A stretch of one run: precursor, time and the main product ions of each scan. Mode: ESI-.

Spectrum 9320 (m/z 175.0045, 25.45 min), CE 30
146.9592 999
101.0036 337
146.0258 309
100.0077 217
145.0286 135
72.9917 133
118.9649 85
75.0074 74
131.0137 65

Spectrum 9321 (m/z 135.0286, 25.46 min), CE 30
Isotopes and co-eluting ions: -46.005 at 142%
75.0074 999
72.9313 985
87.3812 800
123.2337 772

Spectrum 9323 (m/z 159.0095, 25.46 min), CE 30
159.0102 999
101.0036 192
130.9821 55
100.0076 43
115.0190 20
97.0644 15
86.9921 13
131.9834 10
102.9878 10

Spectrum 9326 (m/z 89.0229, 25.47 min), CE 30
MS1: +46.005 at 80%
89.0233 999
60.9915 386
72.9916 218
59.0124 164

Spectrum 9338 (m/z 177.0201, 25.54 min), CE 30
101.0036 999
146.0258 303
175.0039 182
133.0295 150
78.9574 148
177.0199 103
100.0076 102
131.0142 68
158.9247 52
141.8672 48

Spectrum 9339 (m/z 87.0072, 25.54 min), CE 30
87.0074 999
55.2255 300
72.7638 290

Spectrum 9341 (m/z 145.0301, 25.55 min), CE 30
145.0300 999
101.0036 217
87.0244 167
72.0567 79
85.8845 65

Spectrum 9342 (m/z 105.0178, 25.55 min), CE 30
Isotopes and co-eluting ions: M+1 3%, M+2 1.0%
105.0179 999
72.9916 564
59.0124 137
75.0074 129

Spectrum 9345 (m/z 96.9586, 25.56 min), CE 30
96.9584 999
78.9574 330
79.9558 38

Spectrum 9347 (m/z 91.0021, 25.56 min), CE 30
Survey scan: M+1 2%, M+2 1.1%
72.5025 999
66.7874 993
86.9705 835

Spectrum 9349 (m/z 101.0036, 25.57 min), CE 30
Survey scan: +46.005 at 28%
101.0035 999
71.8517 123
91.6618 71
77.5037 70

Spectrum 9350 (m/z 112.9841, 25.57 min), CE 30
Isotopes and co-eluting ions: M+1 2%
68.9942 999
112.9846 66

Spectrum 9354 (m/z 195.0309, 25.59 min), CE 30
160.8403 999
89.0033 50
130.9912 47

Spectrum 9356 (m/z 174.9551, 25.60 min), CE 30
146.9594 999
101.0037 401
146.0258 260
100.0078 245
72.9917 204
145.0287 149
118.9647 82
131.0137 67
75.0074 63

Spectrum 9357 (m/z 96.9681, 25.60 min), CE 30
78.9574 999
79.9557 144

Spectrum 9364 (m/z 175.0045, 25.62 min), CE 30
146.9594 999
146.0259 348
101.0036 346
100.0069 203
72.9917 169
145.0285 136
118.9649 89
131.0137 60
75.0074 55

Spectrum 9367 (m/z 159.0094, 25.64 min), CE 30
159.0102 999
101.0036 184
130.9825 62
100.0078 61
102.9878 18
116.0022 13
97.0281 12
115.0190 12
71.0827 10
50.0512 9
72.9916 9
143.9723 9
69.0938 8

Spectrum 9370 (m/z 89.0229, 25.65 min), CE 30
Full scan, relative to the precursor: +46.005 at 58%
89.0232 999
60.9920 139
72.9916 132
59.0120 81

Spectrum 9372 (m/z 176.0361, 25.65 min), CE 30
101.0036 999
146.0259 754
100.0077 262
146.9597 131
133.0309 127
78.9574 125
176.0342 104
145.0281 95
72.9916 82
131.0151 79
174.0090 44
158.9247 43
132.0338 41
75.0074 41

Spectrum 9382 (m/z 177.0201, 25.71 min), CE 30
101.0036 999
146.0259 390
133.0294 174
175.0039 163
78.9574 154
100.0077 144
177.0195 107
141.8672 68
131.0151 61
158.9247 53
92.9947 43

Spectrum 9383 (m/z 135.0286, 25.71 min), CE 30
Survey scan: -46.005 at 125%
75.0074 999
135.0280 739
123.6487 670
88.7990 602

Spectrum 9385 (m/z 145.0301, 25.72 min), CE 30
145.0302 999
101.0036 262
87.0244 248
72.0567 83

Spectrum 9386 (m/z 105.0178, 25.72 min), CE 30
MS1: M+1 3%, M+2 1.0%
105.0180 999
72.9917 676
75.0075 190
59.0126 157
56.8942 32

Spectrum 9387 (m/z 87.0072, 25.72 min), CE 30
87.0074 999
56.9219 301
72.9313 296
72.1350 223
70.4727 204

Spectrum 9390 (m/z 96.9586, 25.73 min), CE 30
96.9584 999
78.9574 310
79.9557 41

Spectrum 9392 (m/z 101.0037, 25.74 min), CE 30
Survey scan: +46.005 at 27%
101.0036 999
72.5066 95
96.2236 80
57.0333 79
78.7488 72
63.1632 72
78.0542 70
56.2409 68

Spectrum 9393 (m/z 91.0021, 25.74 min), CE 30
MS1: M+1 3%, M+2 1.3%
54.6171 999
72.9916 951
51.6566 841
53.0560 818

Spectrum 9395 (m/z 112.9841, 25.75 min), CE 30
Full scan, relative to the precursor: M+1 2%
68.9943 999
112.9837 50

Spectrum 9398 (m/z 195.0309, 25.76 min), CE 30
160.8404 999
130.9909 52
89.0033 44

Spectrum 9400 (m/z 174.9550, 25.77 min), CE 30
146.9593 999
101.0037 401
146.0258 269
72.9917 192
100.0077 162
145.0284 152
118.9647 87
75.0074 64
131.0137 53

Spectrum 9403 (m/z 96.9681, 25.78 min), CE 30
78.9574 999
79.9558 104

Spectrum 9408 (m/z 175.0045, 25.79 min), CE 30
146.9593 999
101.0037 440
146.0259 383
145.0285 223
100.0068 220
72.9917 164
118.9647 90
75.0074 74
131.0137 64

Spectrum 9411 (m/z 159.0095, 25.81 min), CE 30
159.0102 999
101.0036 186
130.9825 54
100.0076 46
114.9874 17
71.9442 14
97.0281 13
71.0492 9
118.0336 9
65.0230 8

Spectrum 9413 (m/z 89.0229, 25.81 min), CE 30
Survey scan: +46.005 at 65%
89.0232 999
59.0124 171
60.9915 138
72.9916 128
53.0095 91

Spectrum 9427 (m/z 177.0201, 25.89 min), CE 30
101.0035 999
146.0256 365
175.0036 206
133.0305 166
100.0076 130
78.9573 105
177.0197 96
131.0150 72
141.8672 52
158.9247 49

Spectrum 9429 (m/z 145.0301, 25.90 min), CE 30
145.0299 999
87.0244 240
101.0036 236
115.0014 72

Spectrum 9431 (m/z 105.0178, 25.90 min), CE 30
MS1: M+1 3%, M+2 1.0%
105.0178 999
72.9916 540
59.0124 119
75.0074 104

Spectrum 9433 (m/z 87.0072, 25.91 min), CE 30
87.0074 999
68.0325 260
66.2752 253

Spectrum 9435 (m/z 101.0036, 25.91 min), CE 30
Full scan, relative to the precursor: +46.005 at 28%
101.0035 999
52.4099 72
59.0649 70
58.1017 67

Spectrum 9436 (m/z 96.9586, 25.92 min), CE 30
96.9584 999
78.9574 315
79.9558 41

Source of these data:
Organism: Homo sapiens
MS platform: Agilent 6545 QTOF
Material: breast cancer cells
Genotype: KDM2B knockdown (shKDM2B)
Strain: MDA-MB-231
Extract: 80% methanol
This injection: chromatography: Reversed phase; Agilent InfityLab Poroshell 120 SB-C18 (100 x 2.1mm, 2.7um)
Data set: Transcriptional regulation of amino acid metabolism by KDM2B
